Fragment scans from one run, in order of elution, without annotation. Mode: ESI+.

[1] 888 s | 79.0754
|peak_mz|norm. int. [%]|
|---|---|
|61.0108|35|
|62.0186|9|
|63.9979|100|

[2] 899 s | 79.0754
|peak_mz|norm. int. [%]|
|---|---|
|61.0108|35|
|62.0187|8|
|62.9901|4|
|63.9979|100|

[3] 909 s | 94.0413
|peak_mz|norm. int. [%]|
|---|---|
|53.0389|1|
|65.0386|2|
|66.0465|14|
|92.0577|2|
|94.0414|100|

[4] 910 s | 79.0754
|peak_mz|norm. int. [%]|
|---|---|
|61.0108|35|
|62.0187|8|
|62.9901|3|
|63.9979|100|

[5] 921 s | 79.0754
|peak_mz|norm. int. [%]|
|---|---|
|61.0108|38|
|62.0186|7|
|62.9900|3|
|63.9979|100|

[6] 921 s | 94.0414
|peak_mz|norm. int. [%]|
|---|---|
|53.0387|2|
|65.0386|1|
|66.0465|16|
|92.0575|2|
|94.0414|100|

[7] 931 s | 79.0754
|peak_mz|norm. int. [%]|
|---|---|
|61.0108|35|
|62.0186|7|
|63.9979|100|

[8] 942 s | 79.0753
|peak_mz|norm. int. [%]|
|---|---|
|61.0108|33|
|62.0186|7|
|62.9901|4|
|63.9979|100|

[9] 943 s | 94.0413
|peak_mz|norm. int. [%]|
|---|---|
|53.0388|2|
|65.0386|2|
|66.0466|17|
|92.0577|2|
|94.0414|100|

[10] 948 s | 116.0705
|peak_mz|norm. int. [%]|
|---|---|
|55.0546|4|
|56.0497|55|
|60.0446|15|
|70.0653|14|
|71.0491|22|
|72.0808|5|
|74.0238|6|
|74.0601|10|
|74.0966|14|
|84.0444|100|
|88.0757|44|
|98.0601|6|
|99.0442|13|
|116.0706|55|

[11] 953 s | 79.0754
|peak_mz|norm. int. [%]|
|---|---|
|61.0108|37|
|62.0186|8|
|62.9901|4|
|63.9979|100|

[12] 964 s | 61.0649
|peak_mz|norm. int. [%]|
|---|---|
|61.0398|29|
|61.0479|16|
|61.0650|100|

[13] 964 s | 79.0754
|peak_mz|norm. int. [%]|
|---|---|
|61.0108|36|
|62.0186|7|
|62.9901|4|
|63.9979|100|

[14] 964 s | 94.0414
|peak_mz|norm. int. [%]|
|---|---|
|65.0387|2|
|66.0465|14|
|94.0414|100|

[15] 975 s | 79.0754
|peak_mz|norm. int. [%]|
|---|---|
|61.0108|35|
|62.0186|8|
|63.9979|100|

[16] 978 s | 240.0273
|peak_mz|norm. int. [%]|
|---|---|
|142.1589|3|
|166.0732|2|
|167.0813|2|
|179.0810|1|
|193.1014|2|
|194.1046|28|
|222.1488|2|
|226.0578|14|
|240.0275|100|

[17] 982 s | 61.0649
|peak_mz|norm. int. [%]|
|---|---|
|61.0398|27|
|61.0479|14|
|61.0649|100|

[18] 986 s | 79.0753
|peak_mz|norm. int. [%]|
|---|---|
|61.0108|35|
|62.0186|8|
|62.9900|3|
|63.9979|100|

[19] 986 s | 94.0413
|peak_mz|norm. int. [%]|
|---|---|
|53.0388|1|
|65.0387|1|
|66.0465|14|
|92.0578|2|
|94.0414|100|

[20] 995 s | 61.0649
|peak_mz|norm. int. [%]|
|---|---|
|61.0398|29|
|61.0649|100|
|61.0870|1|

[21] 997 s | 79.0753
|peak_mz|norm. int. [%]|
|---|---|
|61.0108|34|
|62.0186|8|
|63.9978|100|

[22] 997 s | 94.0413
|peak_mz|norm. int. [%]|
|---|---|
|53.0388|2|
|65.0387|2|
|66.0465|15|
|92.0576|2|
|94.0414|100|

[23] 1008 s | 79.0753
|peak_mz|norm. int. [%]|
|---|---|
|61.0108|34|
|62.0186|9|
|62.9901|4|
|63.9979|100|

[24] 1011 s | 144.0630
|peak_mz|norm. int. [%]|
|---|---|
|83.9413|6|
|84.0445|11|
|84.0809|17|
|85.1073|5|
|86.0600|5|
|88.0758|5|
|114.0551|13|
|144.0636|100|

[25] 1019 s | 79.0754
|peak_mz|norm. int. [%]|
|---|---|
|61.0108|36|
|62.0186|8|
|62.9900|3|
|63.9979|100|

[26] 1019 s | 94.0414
|peak_mz|norm. int. [%]|
|---|---|
|53.0388|1|
|65.0387|2|
|66.0465|13|
|92.0576|2|
|94.0414|100|

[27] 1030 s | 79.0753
|peak_mz|norm. int. [%]|
|---|---|
|61.0108|37|
|62.0186|7|
|62.9900|4|
|63.9979|100|

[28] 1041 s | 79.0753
|peak_mz|norm. int. [%]|
|---|---|
|61.0108|40|
|62.0186|9|
|62.9900|4|
|63.9979|100|

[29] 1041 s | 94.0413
|peak_mz|norm. int. [%]|
|---|---|
|53.0387|2|
|65.0386|2|
|66.0465|14|
|92.0576|2|
|94.0414|100|

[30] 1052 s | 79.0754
|peak_mz|norm. int. [%]|
|---|---|
|61.0108|34|
|62.0186|8|
|62.9900|3|
|63.9979|100|

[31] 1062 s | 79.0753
|peak_mz|norm. int. [%]|
|---|---|
|61.0108|33|
|62.0186|8|
|63.9979|100|

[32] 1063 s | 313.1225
|peak_mz|norm. int. [%]|
|---|---|
|69.0336|37|
|85.0107|100|
|95.0858|4|
|109.1011|5|
|157.1016|4|
|182.9877|42|
|197.1334|3|
|200.9983|16|
|253.1583|5|
|267.1386|5|
|267.1752|14|
|295.1339|7|
|295.1712|38|
|299.0611|5|

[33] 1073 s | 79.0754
|peak_mz|norm. int. [%]|
|---|---|
|61.0108|38|
|62.0186|8|
|63.9979|100|

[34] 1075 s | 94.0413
|peak_mz|norm. int. [%]|
|---|---|
|53.0389|1|
|65.0387|2|
|66.0465|14|
|92.0577|2|
|94.0414|100|

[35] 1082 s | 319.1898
|peak_mz|norm. int. [%]|
|---|---|
|95.0857|11|
|107.0857|8|
|109.1012|15|
|121.1011|16|
|135.1168|10|
|165.0910|30|
|203.1069|10|
|255.1745|10|
|273.1844|21|
|273.2203|8|
|283.1685|17|
|301.1788|25|
|301.2158|15|
|319.1876|100|

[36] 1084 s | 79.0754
|peak_mz|norm. int. [%]|
|---|---|
|61.0108|32|
|62.0187|7|
|62.9900|3|
|63.9979|100|

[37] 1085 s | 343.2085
|peak_mz|norm. int. [%]|
|---|---|
|109.1011|1|
|115.0751|1|
|121.0647|2|
|135.1166|1|
|271.1876|31|
|283.1698|2|
|297.1851|2|
|297.2198|1|
|307.1680|1|
|311.1651|3|
|325.1791|6|
|325.2152|4|
|329.1744|1|
|343.2080|100|

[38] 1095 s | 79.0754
|peak_mz|norm. int. [%]|
|---|---|
|61.0108|34|
|62.0187|8|
|62.9901|3|
|63.9979|100|

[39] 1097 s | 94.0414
|peak_mz|norm. int. [%]|
|---|---|
|65.0387|3|
|66.0465|13|
|74.0726|1|
|92.0577|2|
|94.0414|100|

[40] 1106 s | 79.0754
|peak_mz|norm. int. [%]|
|---|---|
|61.0108|33|
|62.0186|6|
|62.9900|4|
|63.9979|100|

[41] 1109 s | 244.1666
|peak_mz|norm. int. [%]|
|---|---|
|91.0540|1|
|121.0647|1|
|143.0854|2|
|165.0908|1|
|188.1153|1|
|188.1511|1|
|198.1358|2|
|200.1513|1|
|202.1307|2|
|214.1668|2|
|216.1375|2|
|226.1297|2|
|226.1674|2|
|244.1669|100|

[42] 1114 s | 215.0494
|peak_mz|norm. int. [%]|
|---|---|
|131.0855|1|
|145.1012|2|
|159.1169|2|
|169.1013|1|
|171.1167|1|
|173.0964|1|
|173.1324|2|
|180.0808|3|
|187.1482|2|
|197.1327|2|
|215.0491|100|

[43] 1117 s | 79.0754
|peak_mz|norm. int. [%]|
|---|---|
|61.0108|30|
|62.0187|9|
|63.9979|100|

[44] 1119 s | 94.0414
|peak_mz|norm. int. [%]|
|---|---|
|53.0388|1|
|65.0388|2|
|66.0465|14|
|87.9570|1|
|94.0414|100|

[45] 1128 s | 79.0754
|peak_mz|norm. int. [%]|
|---|---|
|61.0108|37|
|62.0186|8|
|62.9902|4|
|63.9979|100|

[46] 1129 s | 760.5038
|peak_mz|norm. int. [%]|
|---|---|
|59.0493|75|
|103.0754|18|
|117.0911|12|
|131.0704|100|
|175.1330|3|

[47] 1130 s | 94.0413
|peak_mz|norm. int. [%]|
|---|---|
|53.0388|1|
|54.0277|1|
|66.0465|17|
|92.0578|2|
|94.0414|100|

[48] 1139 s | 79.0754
|peak_mz|norm. int. [%]|
|---|---|
|61.0108|32|
|62.0186|7|
|63.9979|100|

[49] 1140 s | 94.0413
|peak_mz|norm. int. [%]|
|---|---|
|63.0844|1|
|65.0387|3|
|66.0465|16|
|92.0577|1|
|94.0414|100|

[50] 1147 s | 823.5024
|peak_mz|norm. int. [%]|
|---|---|
|59.0493|4|
|89.0597|4|
|679.4595|15|
|751.4808|93|
|823.5018|100|

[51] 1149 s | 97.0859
|peak_mz|norm. int. [%]|
|---|---|
|55.0180|35|
|55.0545|100|
|63.9516|27|
|67.0544|68|
|69.0449|51|
|69.0701|48|
|72.9549|26|
|79.0542|53|
|80.8846|29|

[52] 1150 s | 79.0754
|peak_mz|norm. int. [%]|
|---|---|
|61.0108|34|
|62.0187|10|
|62.9900|4|
|63.9979|100|

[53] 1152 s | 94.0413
|peak_mz|norm. int. [%]|
|---|---|
|53.0388|2|
|66.0465|16|
|77.0385|2|
|94.0414|100|

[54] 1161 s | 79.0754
|peak_mz|norm. int. [%]|
|---|---|
|61.0108|33|
|62.0187|8|
|63.9979|100|

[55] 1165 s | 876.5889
|peak_mz|norm. int. [%]|
|---|---|
|69.0700|3|
|87.0441|29|
|89.0597|4|
|99.0804|4|
|103.0754|21|
|115.0754|8|
|117.0910|14|
|131.0703|100|
|175.1330|4|

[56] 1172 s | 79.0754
|peak_mz|norm. int. [%]|
|---|---|
|61.0108|38|
|62.0187|9|
|62.9900|3|
|63.9979|100|

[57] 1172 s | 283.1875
|peak_mz|norm. int. [%]|
|---|---|
|57.0701|2|
|89.0597|1|
|95.0855|1|
|109.1012|1|
|114.9614|20|
|171.0240|19|
|223.1482|1|
|237.1641|1|
|265.1584|1|
|265.1942|1|
|283.1877|100|

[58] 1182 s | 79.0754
|peak_mz|norm. int. [%]|
|---|---|
|61.0108|36|
|62.0186|10|
|62.9900|3|
|63.9979|100|

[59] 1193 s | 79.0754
|peak_mz|norm. int. [%]|
|---|---|
|61.0108|35|
|62.0187|7|
|63.9979|100|

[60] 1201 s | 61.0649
|peak_mz|norm. int. [%]|
|---|---|
|61.0398|13|
|61.0650|100|
|61.0871|1|

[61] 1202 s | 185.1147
|peak_mz|norm. int. [%]|
|---|---|
|55.0545|5|
|129.0187|5|
|135.8549|5|
|137.0187|6|
|139.0421|10|
|143.0858|17|
|153.0897|6|
|157.1013|13|
|185.1151|100|

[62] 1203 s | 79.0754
|peak_mz|norm. int. [%]|
|---|---|
|61.0108|36|
|62.0186|9|
|63.9979|100|

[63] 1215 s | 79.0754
|peak_mz|norm. int. [%]|
|---|---|
|61.0108|30|
|62.0187|9|
|63.9979|100|

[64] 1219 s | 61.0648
|peak_mz|norm. int. [%]|
|---|---|
|61.0398|12|
|61.0649|100|
|61.0871|1|

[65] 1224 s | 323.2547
|peak_mz|norm. int. [%]|
|---|---|
|59.9990|16|
|62.9820|27|
|104.9329|21|
|135.1175|19|
|182.8714|19|
|210.2415|21|
|210.2510|34|
|240.7323|19|
|276.9857|25|
|288.8059|18|
|291.0010|25|
|291.2207|17|
|305.1900|26|
|323.2560|100|

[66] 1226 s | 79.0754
|peak_mz|norm. int. [%]|
|---|---|
|61.0108|31|
|62.0186|8|
|62.9900|4|
|63.9979|100|

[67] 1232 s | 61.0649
|peak_mz|norm. int. [%]|
|---|---|
|61.0398|11|
|61.0650|100|
|61.0843|14|

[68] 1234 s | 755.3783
|peak_mz|norm. int. [%]|
|---|---|
|487.2142|5|
|525.3400|25|
|529.2622|15|
|687.3918|100|

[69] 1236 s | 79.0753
|peak_mz|norm. int. [%]|
|---|---|
|61.0108|29|
|62.0186|9|
|62.9901|4|
|63.9978|100|

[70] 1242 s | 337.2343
|peak_mz|norm. int. [%]|
|---|---|
|53.0133|3|
|55.0478|2|
|63.9648|2|
|81.0699|3|
|133.1009|4|
|152.9990|3|
|164.8494|3|
|184.9534|3|
|230.1340|3|
|279.0015|3|
|291.0012|5|
|319.2045|5|
|321.3618|2|
|337.2343|100|

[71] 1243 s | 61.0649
|peak_mz|norm. int. [%]|
|---|---|
|61.0398|12|
|61.0649|100|
|61.0843|15|

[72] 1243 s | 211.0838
|peak_mz|norm. int. [%]|
|---|---|
|57.0701|8|
|88.9267|7|
|98.9842|7|
|128.1647|5|
|169.9471|6|
|181.0381|6|
|198.1112|6|
|211.0846|100|

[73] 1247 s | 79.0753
|peak_mz|norm. int. [%]|
|---|---|
|61.0108|30|
|62.0186|9|
|62.9900|4|
|63.9978|100|

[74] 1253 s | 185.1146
|peak_mz|norm. int. [%]|
|---|---|
|62.0178|4|
|73.9856|4|
|111.0594|5|
|153.0900|5|
|185.1150|100|

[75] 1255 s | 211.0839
|peak_mz|norm. int. [%]|
|---|---|
|81.0701|5|
|86.9379|4|
|95.0856|8|
|98.9842|6|
|109.9808|5|
|120.1022|6|
|168.0607|5|
|178.0773|8|
|186.8465|4|
|211.0843|100|

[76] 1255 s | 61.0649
|peak_mz|norm. int. [%]|
|---|---|
|61.0398|13|
|61.0650|100|
|61.0843|17|

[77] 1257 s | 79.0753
|peak_mz|norm. int. [%]|
|---|---|
|61.0108|33|
|62.0186|10|
|62.9901|4|
|63.9979|100|

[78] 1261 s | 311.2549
|peak_mz|norm. int. [%]|
|---|---|
|58.0653|2|
|90.9766|2|
|104.9083|1|
|129.9243|1|
|142.9385|18|
|145.8808|1|
|175.0343|1|
|184.8893|1|
|190.1408|1|
|209.7518|2|
|211.9284|1|
|227.0432|1|
|266.1624|1|
|311.2553|100|

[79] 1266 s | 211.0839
|peak_mz|norm. int. [%]|
|---|---|
|57.0701|8|
|99.8772|6|
|136.0852|7|
|156.9015|6|
|211.0842|100|

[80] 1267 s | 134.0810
|peak_mz|norm. int. [%]|
|---|---|
|56.0496|7|
|57.0337|13|
|58.9535|4|
|68.0795|4|
|79.0542|6|
|86.0600|11|
|104.0706|10|
|116.0706|18|
|134.0810|100|

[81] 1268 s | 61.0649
|peak_mz|norm. int. [%]|
|---|---|
|56.9547|1|
|61.0650|100|

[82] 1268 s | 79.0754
|peak_mz|norm. int. [%]|
|---|---|
|61.0108|34|
|62.0186|6|
|63.9979|100|

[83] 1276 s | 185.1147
|peak_mz|norm. int. [%]|
|---|---|
|51.8976|3|
|55.9386|3|
|96.0462|3|
|114.0020|3|
|147.9982|3|
|153.0888|5|
|157.1012|5|
|171.0140|4|
|185.1150|100|

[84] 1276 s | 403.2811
|peak_mz|norm. int. [%]|
|---|---|
|62.9818|2|
|80.9479|1|
|83.0102|1|
|125.0210|16|
|129.0182|2|
|157.0131|2|
|185.0816|2|
|223.1096|1|
|289.1478|1|
|293.8691|1|
|331.2090|10|
|335.0676|2|
|335.1944|1|
|403.2832|100|

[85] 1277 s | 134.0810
|peak_mz|norm. int. [%]|
|---|---|
|56.0497|14|
|57.0337|14|
|74.0599|6|
|74.9096|5|
|86.0600|13|
|104.0707|11|
|106.0653|6|
|116.0707|25|
|134.0810|100|

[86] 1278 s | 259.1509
|peak_mz|norm. int. [%]|
|---|---|
|185.0295|3|
|201.0246|8|
|215.0401|77|
|231.0349|3|
|245.0505|45|
|259.1513|100|

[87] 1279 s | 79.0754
|peak_mz|norm. int. [%]|
|---|---|
|61.0108|35|
|62.0186|8|
|62.9900|4|
|63.9979|100|

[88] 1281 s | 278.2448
|peak_mz|norm. int. [%]|
|---|---|
|58.0653|97|
|95.0367|6|
|101.1006|6|
|168.9599|7|
|278.2453|100|

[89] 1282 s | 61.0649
|peak_mz|norm. int. [%]|
|---|---|
|61.0398|12|
|61.0650|100|
|61.0843|21|

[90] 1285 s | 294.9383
|peak_mz|norm. int. [%]|
|---|---|
|59.0492|9|
|65.8960|5|
|71.0492|6|
|72.0783|6|
|90.0035|5|
|90.9767|100|
|113.0596|16|
|158.9639|42|
|199.0704|8|

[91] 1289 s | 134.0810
|peak_mz|norm. int. [%]|
|---|---|
|56.0495|11|
|57.0337|10|
|79.0542|7|
|86.0601|17|
|104.0705|12|
|116.0706|23|
|134.0810|100|

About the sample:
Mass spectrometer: Q Exactive HF
Setting: river, Luxembourg monitoring
Material: river surface water
Method: LC-HRMS Q Exactive HF, positive mode
Extract: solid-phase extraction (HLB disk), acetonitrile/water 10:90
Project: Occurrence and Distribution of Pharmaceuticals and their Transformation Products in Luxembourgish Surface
